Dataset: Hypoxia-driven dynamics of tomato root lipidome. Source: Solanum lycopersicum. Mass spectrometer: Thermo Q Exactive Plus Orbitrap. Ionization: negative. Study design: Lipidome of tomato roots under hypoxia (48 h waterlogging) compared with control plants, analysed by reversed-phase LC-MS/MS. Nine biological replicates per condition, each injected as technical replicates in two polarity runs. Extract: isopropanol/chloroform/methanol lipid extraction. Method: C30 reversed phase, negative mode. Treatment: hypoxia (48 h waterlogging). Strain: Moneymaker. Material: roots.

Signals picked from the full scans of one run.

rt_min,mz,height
27.39,212.8452,5.2e4
27.42,271.0161,5.2e5
27.42,112.9803,1.8e5
27.42,112.9809,1.7e5
27.42,407.1688,1.5e5
27.42,213.9102,1.2e5
27.42,210.9159,6.4e4
27.47,112.9976,6.5e4
27.50,264.9345,1.3e5
27.50,129.9745,6.6e4
27.53,929.7457,3.3e5
27.53,246.8524,1.3e5
27.53,250.8471,8.0e4
27.53,285.0654,6.8e4
27.55,239.0595,3.9e5
27.55,313.0787,2.6e5
27.55,165.0400,2.3e5
27.55,223.0280,1.5e5
27.55,359.0841,6.5e4
27.55,314.0782,6.0e4
27.61,112.9974,6.1e4
27.64,112.9807,1.7e5
27.64,113.0240,1.3e5
27.66,243.8534,9.6e4
27.66,321.8698,5.1e4
27.74,112.9976,7.5e4
27.83,112.9445,1.5e5
27.83,112.9808,1.4e5
27.88,957.7763,5.4e5
27.88,157.8999,8.5e4
27.88,112.9908,5.5e4
27.99,248.8494,1.4e5
27.99,319.8728,1.3e5
28.10,216.8791,4.8e5
28.10,112.9459,1.9e5
28.10,172.8292,1.6e5
28.10,192.8897,1.4e5
28.12,983.7921,2.4e5
28.18,228.9055,1.7e5
28.23,193.8787,9.6e4
28.26,113.0229,2.6e5
28.26,112.9809,2.2e5
28.26,112.9883,2.0e5
28.26,112.9976,7.1e4
28.29,161.8885,6.1e4
28.34,294.9503,1.9e5
28.37,112.9802,2.2e5
28.37,997.8077,1.3e5
28.37,192.8779,5.7e4
28.39,112.9448,2.0e5
28.39,971.7924,1.2e5
28.42,985.8073,1.7e5
28.42,146.9224,9.1e4
28.48,190.8795,7.8e4
28.50,113.0230,2.8e5
28.50,280.8984,2.3e5
28.50,249.0861,5.7e4
28.53,112.9973,6.1e4
28.58,219.8782,4.7e5
28.58,190.8876,3.0e5
28.58,196.8783,1.5e5
28.58,186.8872,1.3e5
28.58,293.0492,1.2e5
28.58,314.0972,1.1e5
28.58,158.8922,1.1e5
28.58,248.9732,7.2e4
28.61,220.8770,5.0e5
28.61,218.8775,3.0e5
28.61,165.8364,2.3e5
28.61,163.8393,2.1e5
28.61,189.8882,1.3e5
28.61,320.0600,1.2e5
28.61,127.0364,7.3e4
28.61,195.8788,6.4e4
28.61,167.8332,6.0e4
28.64,248.9467,9.0e4
28.64,198.8803,8.5e4
28.64,164.8881,7.2e4
28.69,112.9804,2.1e5
28.69,113.0241,1.3e5
28.69,224.9989,5.6e4
28.72,286.0270,6.8e4
28.72,103.9751,5.2e4
28.75,309.2073,7.8e4
28.77,355.0737,7.1e4
28.77,294.1794,7.0e4
28.85,292.8679,2.2e5
28.88,384.9354,3.4e5
28.88,112.9801,2.3e5
28.88,112.9452,2.1e5
28.88,248.8322,6.1e4
28.91,195.0244,4.6e5
29.02,250.9646,1.1e5
29.02,252.8770,7.4e4
29.04,112.9462,1.6e5
29.07,287.8661,3.4e5
29.10,129.9745,1.0e5
29.10,408.1722,5.5e4
29.12,145.0495,4.1e5
29.15,264.9345,2.3e5
29.15,170.9433,1.9e5
29.15,146.9648,1.7e5
29.15,255.8222,1.6e5
29.15,119.9457,7.5e4
29.15,172.9404,7.1e4
29.15,287.0022,5.8e4
29.21,288.8649,3.5e5
29.21,257.8190,1.6e5
29.23,284.8671,3.3e5
29.23,289.8663,2.1e5
29.23,128.0341,7.7e4
29.23,196.8539,7.5e4
29.23,285.0317,7.4e4
29.23,234.9236,6.0e4
29.26,290.8657,5.2e5
29.26,255.8761,7.7e4
29.26,395.9977,5.3e4
29.29,144.0267,1.5e5
29.29,259.8158,7.5e4
29.31,112.9976,8.7e4
29.37,258.8757,1.2e5
29.40,113.0242,1.2e5
29.42,182.8560,9.0e4
29.48,182.8606,1.2e5
29.50,210.8484,5.9e5
29.53,179.8595,1.2e5
29.53,193.8542,6.4e4
29.53,221.0815,5.7e4
29.56,138.0185,4.1e5
29.56,214.8510,3.7e5
29.56,180.8587,2.7e5
29.56,112.9457,2.1e5
29.56,176.8582,1.4e5
29.58,113.0237,1.8e5
29.58,212.8452,1.2e5
29.61,214.8459,2.9e5
29.61,369.2429,5.1e4
29.64,257.8764,5.5e4
29.67,256.8749,8.7e4
29.67,194.8531,6.8e4
29.69,206.8502,5.9e5
29.69,113.0230,2.8e5
29.69,112.9897,7.9e4
29.69,311.1688,7.3e4
29.69,179.8560,6.5e4
29.72,286.8654,2.1e5
29.72,174.8601,1.9e5
29.72,216.8480,1.4e5
29.75,208.8482,4.6e5
29.77,178.8582,1.9e5
29.80,211.8501,3.1e5
29.80,177.8591,2.0e5
29.80,313.2387,1.6e5
29.86,112.9975,6.5e4
29.88,325.1845,7.7e4
29.88,151.0390,6.0e4
29.91,425.4000,6.4e4
29.91,159.0288,6.2e4
29.94,180.8550,6.2e4
29.99,509.4938,7.0e4
29.99,537.5252,5.5e4
30.02,100.9321,5.5e5
30.02,112.9802,2.0e5
30.04,467.4470,9.7e4
30.04,481.4627,8.6e4
30.07,369.1939,5.9e4
30.07,397.3688,5.5e4
30.07,385.2658,5.5e4
30.15,453.4315,7.6e4
30.18,213.8466,1.2e5
30.18,211.8457,1.1e5
30.18,112.9976,8.3e4
30.18,439.4157,7.8e4
30.21,100.9322,5.9e5
30.21,371.2243,4.0e5
30.21,121.0282,3.4e5
30.21,112.9453,2.2e5
30.23,295.1817,9.2e4
30.26,196.8107,1.2e5
30.29,113.0227,2.8e5
30.31,495.4784,7.5e4
30.31,422.1855,7.3e4
30.34,341.2400,1.8e5
30.34,112.9907,5.6e4
30.34,158.8920,5.3e4
30.37,416.2275,2.4e5
30.37,203.7985,6.1e4
30.37,222.0438,5.4e4
30.39,112.9976,9.2e4
30.42,181.8366,4.2e5
30.45,179.8396,4.4e5
30.45,124.9900,1.3e5
30.45,397.1631,8.9e4
30.45,241.7577,6.8e4
30.50,193.8148,3.3e5
30.50,162.8380,2.0e5
30.53,112.9457,2.3e5
30.53,369.2428,6.8e4
30.56,218.8167,3.1e5
30.56,112.9447,2.0e5
